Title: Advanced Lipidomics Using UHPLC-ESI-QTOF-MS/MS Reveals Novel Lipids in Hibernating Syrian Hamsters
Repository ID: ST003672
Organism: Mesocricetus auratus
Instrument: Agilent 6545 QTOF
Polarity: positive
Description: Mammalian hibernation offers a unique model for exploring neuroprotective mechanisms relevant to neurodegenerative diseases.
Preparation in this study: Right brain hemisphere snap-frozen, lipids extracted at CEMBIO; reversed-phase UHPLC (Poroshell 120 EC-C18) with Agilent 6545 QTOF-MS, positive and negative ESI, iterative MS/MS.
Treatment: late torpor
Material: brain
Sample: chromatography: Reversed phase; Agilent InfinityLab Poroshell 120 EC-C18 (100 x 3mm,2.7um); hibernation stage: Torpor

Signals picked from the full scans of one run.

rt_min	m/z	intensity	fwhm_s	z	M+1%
8.91	371.163	5.9e2	18	-	-
8.93	810.701	7.7e2	24	-	-
8.94	621.520	4.0e3	21	1	49
8.94	172.097	5.9e2	19	-	-
8.94	336.311	5.5e2	27	-	-
8.96	730.537	2.2e3	13	1	44
8.96	810.484	1.1e3	9	1	63
8.96	822.600	8.9e2	13	-	-
8.96	808.483	7.3e2	7	-	-
8.96	762.481	6.7e2	8	-	-
8.96	428.377	6.5e2	32	-	-
8.96	826.450	6.2e2	6	-	-
8.96	386.382	6.0e2	20	-	-
8.96	1038.440	5.6e2	6	-	-
8.98	850.494	2.9e3	8	1	49
8.98	576.475	1.4e3	8	1	37
8.98	1038.269	8.6e2	8	-	-
8.98	853.470	8.3e2	9	-	-
8.98	419.275	7.2e2	120	-	-
8.99	754.538	5.4e3	10	1	55
8.99	956.438	1.7e3	8	1	51
8.99	742.577	1.6e3	15	1	45
8.99	100.112	7.1e2	22	-	-
8.99	623.526	5.9e2	12	-	-
9.01	744.491	1.2e3	12	1	49
9.01	1037.269	6.8e2	9	-	-
9.03	845.289	1.8e3	8	-	-
9.03	846.291	1.8e3	8	1	61
9.04	804.263	2.0e3	9	1	78
9.04	830.638	1.8e3	9	1	60
9.04	790.539	1.1e3	9	1	55
9.04	821.527	7.6e2	7	-	-
9.04	372.322	6.8e2	56	-	-
9.04	149.100	6.1e2	64	-	-
9.06	605.549	2.6e3	13	1	49
9.06	639.614	1.7e3	22	-	-
9.06	774.587	1.2e3	10	-	-
9.06	917.592	1.1e3	9	1	64
9.06	933.588	9.4e2	7	1	57
9.06	790.571	9.1e2	7	-	-
